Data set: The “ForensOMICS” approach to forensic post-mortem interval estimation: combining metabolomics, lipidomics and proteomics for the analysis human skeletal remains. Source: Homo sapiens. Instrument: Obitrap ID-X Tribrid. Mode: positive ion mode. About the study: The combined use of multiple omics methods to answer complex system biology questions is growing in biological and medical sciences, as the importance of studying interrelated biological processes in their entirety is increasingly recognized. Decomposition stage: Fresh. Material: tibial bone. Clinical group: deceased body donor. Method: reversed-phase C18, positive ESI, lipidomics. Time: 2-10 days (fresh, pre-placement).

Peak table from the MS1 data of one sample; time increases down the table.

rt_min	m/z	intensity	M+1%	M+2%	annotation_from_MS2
14.10	843.584	9.5e6	73	-
14.10	862.750	9.5e6	42	-
14.10	684.564	9.5e6	41	-
14.10	744.585	9.4e6	43	-
14.10	901.626	9.1e6	107	-
14.10	938.761	8.9e6	77	-
14.10	438.380	8.7e6	17	-
14.10	914.781	8.7e6	56	-
14.10	964.780	8.7e6	58	-
14.10	920.754	8.5e6	72	-
14.10	782.651	8.2e6	61	-
14.10	790.590	8.2e6	-	-
14.10	820.740	8.0e6	57	-
14.10	937.748	8.0e6	-	-
14.10	808.667	7.7e6	42	-
14.10	918.811	7.4e6	60	20
14.10	923.639	7.3e6	71	-
14.10	700.558	7.2e6	-	-
14.10	902.745	7.2e6	58	-
14.10	640.537	7.0e6	30	-
14.10	940.777	7.0e6	58	-
14.10	540.448	6.9e6	-	-
14.10	876.728	6.6e6	60	-
14.10	822.754	6.5e6	49	-	TG 48:1, C51H96O6 [M+NH4]+
14.10	732.548	6.5e6	-	-
14.10	584.475	6.2e6	-	-
14.10	898.785	6.2e6	85	-
14.10	852.727	5.9e6	-	-
14.10	865.598	5.9e6	113	-
14.10	864.764	5.8e6	74	-
14.10	927.726	5.8e6	27	-
14.10	945.653	5.6e6	85	-
14.10	834.616	5.5e6	-	-
14.10	887.611	5.5e6	96	-
14.10	672.527	5.3e6	-	-
14.10	853.729	5.3e6	61	-	C53H98NaO6+
14.10	596.511	5.2e6	-	-
14.10	886.749	5.1e6	-	-
14.10	612.506	4.9e6	-	-
14.10	897.757	4.9e6	-	-
14.10	705.014	4.7e6	-	-
14.10	496.423	4.6e6	-	-
14.10	656.532	4.6e6	-	-
14.10	944.756	4.6e6	-	-
14.10	850.713	4.6e6	66	-
14.10	792.672	4.6e6	39	-
14.10	683.000	4.6e6	-	-
14.10	628.501	4.5e6	-	-
14.10	855.744	4.4e6	72	-
14.10	424.365	4.3e6	-	-
14.10	818.724	4.2e6	65	-
14.10	895.738	4.1e6	-	-
14.10	894.735	4.0e6	-	-
14.11	902.817	2.4e7	57	-	TG 54:3, C57H104O6 [M+NH4]+
14.11	900.802	1.6e7	80	-
14.11	911.731	7.6e6	49	-
14.11	909.716	4.0e6	51	-
14.19	874.786	2.4e7	-	-
14.19	906.775	2.1e7	48	-
14.19	934.805	1.1e7	53	-
14.19	908.788	1.1e7	47	-
14.19	900.802	1.1e7	-	-
14.19	930.776	8.8e6	65	-	C57H104NO8+
14.19	905.763	8.2e6	-	-
14.19	878.744	7.9e6	83	-
14.19	880.756	7.6e6	73	-
14.19	849.774	7.2e6	-	-
14.19	911.732	5.6e6	-	-
14.19	950.802	5.2e6	76	-
14.19	891.785	4.9e6	-	-
14.19	918.811	4.6e6	-	-
14.19	937.748	4.3e6	-	-
14.19	853.728	4.2e6	-	-	C53H98NaO6+
14.19	862.749	4.2e6	-	-
14.22	874.786	2.8e7	57	-
14.22	876.801	2.4e7	57	21	TG 52:2, C55H102O6 [M+NH4]+
14.22	906.775	2.3e7	64	-
14.22	932.792	2.0e7	65	-
14.22	848.771	1.5e7	59	-	TG 50:2, C53H98O6 [M+NH4]+
14.22	904.760	1.5e7	69	-
14.22	900.802	1.4e7	62	-
14.22	846.755	1.1e7	54	-	TG 50:3, C53H96O6 [M+NH4]+
14.22	872.771	1.0e7	62	-
14.22	930.777	9.5e6	-	-	C57H104NO8+
14.22	890.781	9.3e6	-	-
14.22	888.766	7.0e6	-	-
14.22	879.746	6.7e6	-	-
14.22	916.796	6.3e6	-	-
14.22	820.740	6.2e6	57	-
14.22	881.761	5.9e6	-	-
14.22	909.794	5.4e6	-	-
14.22	898.786	4.9e6	-	-
14.22	822.755	4.6e6	-	-	TG 48:1, C51H96O6 [M+NH4]+
14.22	923.773	4.1e6	-	-
14.23	902.817	1.7e7	60	-	TG 54:3, C57H104O6 [M+NH4]+
14.24	911.731	4.9e6	-	-
14.24	1140.820	4.3e6	55	21
14.32	874.785	9.6e6	63	-
14.32	906.774	8.7e6	56	-
14.32	876.800	8.5e6	65	-	C55H102O6 [M+NH4]+
14.32	902.816	7.6e6	44	30	TG 54:3, C57H104O6 [M+NH4]+
14.32	932.791	6.4e6	76	-
14.32	848.769	5.9e6	53	-
14.32	900.801	5.8e6	55	-
14.32	934.804	4.7e6	-	-
14.32	872.770	4.1e6	57	-
14.39	874.785	1.6e7	60	-
14.39	876.801	1.6e7	61	19	C55H102O6 [M+NH4]+
14.39	906.774	1.3e7	55	-
14.39	902.816	1.3e7	48	-	C57H108NO6+
14.39	932.791	1.1e7	65	-
14.39	848.770	9.1e6	51	-
14.39	934.805	7.6e6	-	-
14.39	900.801	7.4e6	79	-
14.39	1080.798	7.0e6	60	25
14.39	1036.772	6.6e6	71	-
14.39	872.770	6.3e6	50	-
14.39	1124.825	6.1e6	69	-
14.39	1168.851	5.8e6	66	-
14.39	846.754	5.5e6	-	-
14.39	905.762	5.4e6	-	-
14.39	930.776	4.7e6	-	-
14.39	964.715	4.5e6	57	-
14.39	1052.767	4.4e6	69	21
14.39	1140.819	4.3e6	58	27
14.39	879.745	4.2e6	-	-
14.39	850.783	4.2e6	35	-
14.39	881.760	4.2e6	-	-
14.47	874.786	1.1e7	57	-
14.47	876.800	9.4e6	61	-	C55H102O6 [M+NH4]+
14.47	902.816	6.9e6	67	-	TG 54:3, C57H104O6 [M+NH4]+
14.47	900.801	4.9e6	61	-
14.47	872.770	4.1e6	76	-
14.49	848.770	5.8e6	-	-	TG 50:2, C53H98O6 [M+NH4]+
14.64	874.786	1.3e7	58	-
14.64	876.801	1.3e7	53	19
14.64	902.817	9.2e6	63	-	TG 54:3, C57H104O6 [M+NH4]+
14.64	848.770	7.4e6	59	-	TG 50:2, C53H98O6 [M+NH4]+
14.64	932.792	7.4e6	-	-
14.64	900.802	6.6e6	68	-
14.64	907.778	6.5e6	-	-
14.64	1036.772	6.0e6	-	-
14.64	1080.798	5.8e6	-	-
14.64	992.746	5.5e6	66	21
14.64	934.805	4.3e6	-	-
14.64	964.715	4.2e6	51	14
14.64	881.759	4.0e6	-	-
14.73	876.802	7.3e6	-	-
14.73	874.787	7.3e6	69	-
14.73	1036.773	6.2e6	59	-
14.73	1168.852	5.6e6	62	27
14.73	1124.826	5.5e6	67	-
14.73	902.817	5.1e6	-	-	TG 54:3, C57H104O6 [M+NH4]+
14.73	1052.768	4.3e6	-	-
14.73	900.802	4.0e6	-	-
14.81	876.800	7.8e6	62	-
14.81	874.785	7.1e6	-	-
14.81	902.816	6.2e6	54	-	C57H104O6 [M+NH4]+
14.81	900.801	4.2e6	64	-
14.81	848.770	4.1e6	-	-
